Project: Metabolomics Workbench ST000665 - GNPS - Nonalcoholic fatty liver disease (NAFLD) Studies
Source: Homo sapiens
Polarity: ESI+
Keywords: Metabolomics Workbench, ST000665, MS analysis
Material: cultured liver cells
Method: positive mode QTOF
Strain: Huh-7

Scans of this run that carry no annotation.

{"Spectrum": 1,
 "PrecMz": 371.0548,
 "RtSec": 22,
 "mz": [59.0604,116.9617,159.0052,195.0261,250.7849,268.2512,268.9358,328.9919,353.0280],
 "rel_int": [11,42,5,100,8,36,7,16,12]}

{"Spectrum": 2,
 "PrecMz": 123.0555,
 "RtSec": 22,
 "mz": [51.0228,53.0385,78.0311,80.0470,96.0403,106.0239],
 "rel_int": [5,19,40,100,6,6]}

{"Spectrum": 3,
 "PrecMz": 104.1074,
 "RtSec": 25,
 "mz": [58.0675,59.0758,60.0837,104.1093],
 "rel_int": [32,3,38,100]}

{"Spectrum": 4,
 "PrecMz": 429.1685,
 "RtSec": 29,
 "mz": [59.0609,160.9001,234.9912,235.1249,270.8756,270.9445,271.0710,285.0064,302.9686,308.9537,324.9338,347.1385,347.1720,368.9435,368.9776,369.1071,369.1381,369.1936,369.2136,370.9611,376.2232,394.2299,411.1544,411.2560,411.2830,412.2526,412.2731,429.1631],
 "rel_int": [3,2,5,2,2,6,3,2,2,4,3,2,2,5,2,6,5,4,4,2,5,4,3,3,3,4,3,100]}

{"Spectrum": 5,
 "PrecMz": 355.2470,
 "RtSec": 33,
 "mz": [59.0625,70.0653,71.0915,83.0842,103.0750,131.0835,139.0742,151.1277,153.1304,193.1208,241.1973,273.2108,294.9258,302.2173,309.1808,319.2267,320.2285,337.2441,338.1460,338.1771,338.2329],
 "rel_int": [63,4,16,4,20,22,29,18,12,14,23,16,25,51,26,100,35,98,36,18,9]}

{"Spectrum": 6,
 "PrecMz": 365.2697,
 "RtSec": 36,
 "mz": [59.0631,79.0511,98.1002,116.9744,133.0613,149.0915,306.1346,333.1960,347.2180,347.2559,365.2669],
 "rel_int": [12,11,4,9,14,10,14,29,23,52,100]}

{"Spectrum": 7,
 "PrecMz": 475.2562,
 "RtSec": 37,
 "mz": [59.0621,100.1119,376.2592],
 "rel_int": [14,11,100]}

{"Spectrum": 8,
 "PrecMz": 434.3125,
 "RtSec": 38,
 "mz": [119.0860,120.0892,121.0924,135.0809,136.0843,137.0864,282.1410,283.1425,416.2146,417.2177,434.3112],
 "rel_int": [49,34,9,19,14,5,5,7,5,100,22]}

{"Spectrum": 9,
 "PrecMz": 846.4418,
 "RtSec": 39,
 "mz": [119.0861,135.0804,281.1382,415.2102,432.2368,846.4392],
 "rel_int": [14,5,10,100,41,15]}

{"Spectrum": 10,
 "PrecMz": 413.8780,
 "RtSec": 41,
 "mz": [55.0569,88.0857,100.1138,149.0565,163.1171,233.9875,267.1184,285.1339,323.1964,341.1830,341.1986],
 "rel_int": [6,7,100,10,7,12,46,26,11,5,11]}

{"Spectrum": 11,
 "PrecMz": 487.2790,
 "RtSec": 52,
 "mz": [59.0627,73.0779,195.0315,217.0154,232.9791,263.1321,289.1437,293.2092,311.1932,338.2040,355.2884,383.0861,427.0173,427.1393,428.1103,469.3067,487.2823],
 "rel_int": [20,3,1,6,1,1,1,5,2,1,1,1,4,3,1,1,100]}

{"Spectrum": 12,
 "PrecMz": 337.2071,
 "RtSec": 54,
 "mz": [59.0622,110.9756,201.0506,216.9497,238.0855,276.9585,279.0919,319.1953,319.2606],
 "rel_int": [13,4,12,27,4,4,40,100,5]}

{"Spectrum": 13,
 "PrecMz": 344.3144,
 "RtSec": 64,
 "mz": [105.0322,153.0692,163.0748,164.0778,215.0247,251.0500,309.2806,327.0790,327.1739,327.2038],
 "rel_int": [4,4,7,7,6,9,5,100,9,13]}

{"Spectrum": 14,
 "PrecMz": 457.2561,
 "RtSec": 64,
 "mz": [59.0614,161.1300,232.9797,314.9868,314.9943,319.1931,337.2025,355.2130,396.9498,396.9940,397.2217,397.2413,423.2205],
 "rel_int": [6,17,15,5,5,19,100,6,5,5,22,6,16]}

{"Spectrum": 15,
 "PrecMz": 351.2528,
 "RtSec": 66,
 "mz": [59.0622,81.0362,81.0660,91.0556,98.9753,101.1217,116.9715,119.0774,119.0867,137.1469,142.0753,148.8914,157.0975,175.1403,195.1422,217.1910,232.9851,259.2022,319.2208,333.2325,334.2922,351.2497],
 "rel_int": [19,13,9,23,19,5,10,5,16,11,35,18,12,6,14,72,81,70,43,62,35,100]}

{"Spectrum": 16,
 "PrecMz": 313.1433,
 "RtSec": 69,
 "mz": [59.0624,65.0382,91.0560,118.0891,133.1014,149.0241,170.1512,187.1794,193.0980,205.0853,239.0714,253.1461,271.1588,278.2386,295.2649,296.2091,313.1391],
 "rel_int": [5,5,98,7,5,100,5,7,12,28,5,18,12,5,29,10,34]}

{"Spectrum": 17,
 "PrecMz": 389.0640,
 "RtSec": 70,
 "mz": [116.9677,134.9777,195.0357,371.0524,389.0630],
 "rel_int": [30,4,100,18,7]}

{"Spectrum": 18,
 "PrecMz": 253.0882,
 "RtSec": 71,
 "mz": [59.0623,116.9676,134.9790,195.0354,253.0890],
 "rel_int": [38,69,6,100,11]}

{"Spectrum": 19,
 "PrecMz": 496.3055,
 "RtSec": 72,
 "mz": [100.1125,125.0003,184.0730,185.0759,186.0770,263.1275,397.1996,478.3176],
 "rel_int": [6,6,100,45,40,5,5,11]}

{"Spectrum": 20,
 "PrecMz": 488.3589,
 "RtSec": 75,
 "mz": [89.0604,121.0638,133.0836,165.0900,195.0369,233.1870,277.2155,359.2057,471.3310,471.3615,488.3603],
 "rel_int": [4,8,5,6,3,11,11,23,55,4,100]}

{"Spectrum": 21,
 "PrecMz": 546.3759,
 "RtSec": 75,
 "mz": [124.9998,184.0726,185.0766,186.0786,528.3318,537.8640],
 "rel_int": [5,100,41,26,9,6]}

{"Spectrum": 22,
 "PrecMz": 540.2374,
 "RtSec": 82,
 "mz": [184.0733,327.1954,343.1943,479.1874,482.3173,497.2004,540.2414],
 "rel_int": [5,5,20,100,11,12,52]}

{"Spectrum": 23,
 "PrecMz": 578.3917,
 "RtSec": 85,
 "mz": [184.0731,479.1844,520.3406,561.2928,578.3996],
 "rel_int": [29,13,100,6,14]}

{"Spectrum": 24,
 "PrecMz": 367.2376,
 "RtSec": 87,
 "mz": [58.0657,59.0630,91.0581,132.0803,176.1006,176.1414,176.1530,190.0842,190.1295,195.0354,239.2560,267.1684,280.0908,294.1851,309.0403,322.1781,326.1980,331.3152,349.2668,367.2363],
 "rel_int": [2,5,4,3,11,27,8,36,4,8,7,7,8,28,9,17,2,20,4,100]}

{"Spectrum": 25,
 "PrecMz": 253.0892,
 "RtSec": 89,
 "mz": [59.0623,116.9673,134.9776,195.0351,253.0895],
 "rel_int": [29,75,5,100,9]}

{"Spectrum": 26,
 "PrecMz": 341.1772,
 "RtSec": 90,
 "mz": [50.9611,91.0574,100.1107,112.9238,133.0652,146.0593,152.0597,171.0551,207.1002,229.0439,251.0619,265.0653,280.9311,281.1736,313.3163,341.1783],
 "rel_int": [1,2,1,4,8,1,11,3,15,10,10,6,1,6,2,100]}

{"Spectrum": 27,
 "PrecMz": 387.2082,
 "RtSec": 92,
 "mz": [267.1628,285.1736,327.1875],
 "rel_int": [100,26,19]}

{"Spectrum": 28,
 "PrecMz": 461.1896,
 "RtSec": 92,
 "mz": [146.8728,148.8884,195.0384,232.9812,250.9962,341.1746,341.1864,341.2106,357.1742,401.1957,416.2146,443.3383,444.3425,461.1933],
 "rel_int": [8,12,6,45,5,5,2,6,25,2,3,4,4,100]}

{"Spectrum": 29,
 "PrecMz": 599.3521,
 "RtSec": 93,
 "mz": [133.0836,177.1130,195.0373,196.0318,241.1056,251.1822,251.1934,269.1915,273.1768,288.2836,289.2919,311.2500,317.1712,320.9993,349.1824,371.2460,405.2626,479.3906,479.4095,517.3647,537.3055,539.2032,539.2261,539.4646,546.3563,557.4687,568.8525,581.3635],
 "rel_int": [14,21,28,11,11,11,32,12,100,37,25,17,40,17,22,23,40,21,16,27,22,28,19,33,11,57,17,12]}

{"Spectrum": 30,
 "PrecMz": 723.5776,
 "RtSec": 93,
 "mz": [133.0872,185.0693,195.0410,267.1601,288.3082,292.2190,316.1903,495.3710,512.2172,518.3362,559.1650,559.1891,582.3848,603.3741,643.5211,663.2415,663.3632,665.3476,706.4657,706.5186,723.5823],
 "rel_int": [5,9,28,23,19,21,5,100,9,18,10,19,6,16,7,10,7,10,32,7,18]}

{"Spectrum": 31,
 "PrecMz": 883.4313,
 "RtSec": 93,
 "mz": [104.1054,217.0163,411.0492,427.0057,427.0247,445.0294,481.2073,518.3177,568.3224,593.3744,594.3374,595.3561,604.4667,605.0630,605.2397,605.2693,605.4549,617.3981,655.2015,655.2201,655.2436,655.2874,762.5377,763.2901,763.3680,763.5162,763.5435,823.4050],
 "rel_int": [6,15,100,76,21,30,18,18,10,15,15,59,20,61,20,15,46,10,17,97,50,34,11,22,22,11,22,11]}

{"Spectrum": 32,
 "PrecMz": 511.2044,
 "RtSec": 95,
 "mz": [116.9681,146.8746,148.8896,184.0734,186.0762,195.0351,196.0416,232.9828,250.9920,306.8841,317.1798,335.1905,390.9715,408.9910,451.0135,451.0764,451.1278,451.2188,493.1914,511.2083],
 "rel_int": [1,2,4,2,1,5,2,19,3,1,24,2,12,1,1,2,3,3,1,100]}

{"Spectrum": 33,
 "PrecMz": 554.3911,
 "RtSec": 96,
 "mz": [184.0731,496.3412,554.3914],
 "rel_int": [49,100,13]}

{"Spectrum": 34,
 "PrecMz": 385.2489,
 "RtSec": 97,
 "mz": [59.0629,122.9801,231.0723,247.0289,264.9499,308.1534,325.1723,333.2797,350.3367,368.3271,385.2494],
 "rel_int": [100,9,4,6,4,6,7,7,5,5,75]}

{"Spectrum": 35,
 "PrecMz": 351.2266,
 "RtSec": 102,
 "mz": [293.0125,293.1789,311.1845,315.2640,321.2171,333.2745,351.2302],
 "rel_int": [4,41,3,2,3,5,100]}

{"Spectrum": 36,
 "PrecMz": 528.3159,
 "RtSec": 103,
 "mz": [104.1076,124.9992,131.0073,184.0716,240.0975,289.2682,339.2894,345.2904,345.3083,356.2951,387.2868,469.2897,478.3193,487.2210,498.7800,510.2838,526.6600],
 "rel_int": [9,5,7,13,10,5,63,13,5,4,100,82,5,4,4,5,7]}

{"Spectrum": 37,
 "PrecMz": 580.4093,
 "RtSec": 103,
 "mz": [184.0731,504.3427,522.3541,580.4049],
 "rel_int": [50,4,100,13]}

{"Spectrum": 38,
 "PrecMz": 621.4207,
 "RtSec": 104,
 "mz": [184.0724,367.1937,522.3542,561.3046,621.4193],
 "rel_int": [36,88,100,4,9]}

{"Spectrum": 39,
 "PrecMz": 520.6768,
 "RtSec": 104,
 "mz": [104.1084,105.1096,146.9830,184.0740,313.2753,315.2836,339.2852,460.2517,461.2564,502.3111,518.3174],
 "rel_int": [14,4,8,47,7,6,5,17,100,6,7]}

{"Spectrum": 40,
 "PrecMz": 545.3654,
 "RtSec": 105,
 "mz": [146.9822,339.2906,340.2939,485.2655,486.2695],
 "rel_int": [28,9,33,14,100]}

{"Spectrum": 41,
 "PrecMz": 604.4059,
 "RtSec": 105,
 "mz": [184.0733,339.2879,485.2645,544.3342,546.3568],
 "rel_int": [36,4,16,68,100]}

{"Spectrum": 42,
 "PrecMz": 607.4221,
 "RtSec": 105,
 "mz": [293.1790,311.1898,353.2014,487.2059,547.4021,607.4194],
 "rel_int": [100,15,6,15,87,6]}

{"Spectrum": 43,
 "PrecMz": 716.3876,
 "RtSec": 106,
 "mz": [184.0733,504.3442,522.3552,716.3849],
 "rel_int": [29,4,100,18]}

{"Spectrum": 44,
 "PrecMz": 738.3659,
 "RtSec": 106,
 "mz": [485.2659,544.3373,738.3699],
 "rel_int": [27,100,11]}

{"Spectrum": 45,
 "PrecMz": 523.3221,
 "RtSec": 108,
 "mz": [124.9998,184.0735,185.0764,505.3477],
 "rel_int": [5,100,30,10]}

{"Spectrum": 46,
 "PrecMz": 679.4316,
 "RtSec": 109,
 "mz": [425.1977,544.3405,552.3217,619.4036,679.4292],
 "rel_int": [13,6,7,100,22]}

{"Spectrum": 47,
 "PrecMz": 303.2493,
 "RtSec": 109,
 "mz": [57.0724,71.0871,81.0716,95.0845,109.1022,121.1029,123.1194,133.1006,189.1637,211.2053,254.2211,285.2433,286.2469],
 "rel_int": [11,8,10,7,7,5,5,10,4,24,14,100,7]}

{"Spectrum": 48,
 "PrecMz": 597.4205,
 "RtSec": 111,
 "mz": [232.9819,343.1952,537.2252,597.4194],
 "rel_int": [4,94,100,7]}

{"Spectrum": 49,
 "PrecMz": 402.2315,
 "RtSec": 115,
 "mz": [100.1123,241.2358,267.1113,268.1642,282.1787,283.2646,289.0670,290.0715,342.2086,343.1960,344.2024,361.2178,367.2827,385.3082,385.3481],
 "rel_int": [16,6,6,4,10,13,16,7,4,100,12,9,8,8,4]}

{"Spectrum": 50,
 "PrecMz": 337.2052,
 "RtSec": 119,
 "mz": [59.0622,143.1151,185.0138,279.0924,319.1931,320.3014],
 "rel_int": [20,11,6,40,100,23]}

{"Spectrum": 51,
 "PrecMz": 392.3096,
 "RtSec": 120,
 "mz": [81.0190,94.0269,113.0639,149.0223,150.0240,207.1581,220.1675,221.1731,236.1586,247.1933,250.1786,262.1772,276.1935,283.2610,290.2074,304.2259,319.1913,331.1831,331.2015,332.2004,333.1982,334.1728,357.2976,374.3085,375.1889,375.3071,375.3270,392.3141],
 "rel_int": [2,2,3,11,7,3,3,4,6,2,4,10,21,2,2,4,4,3,2,18,2,11,5,11,2,2,2,100]}
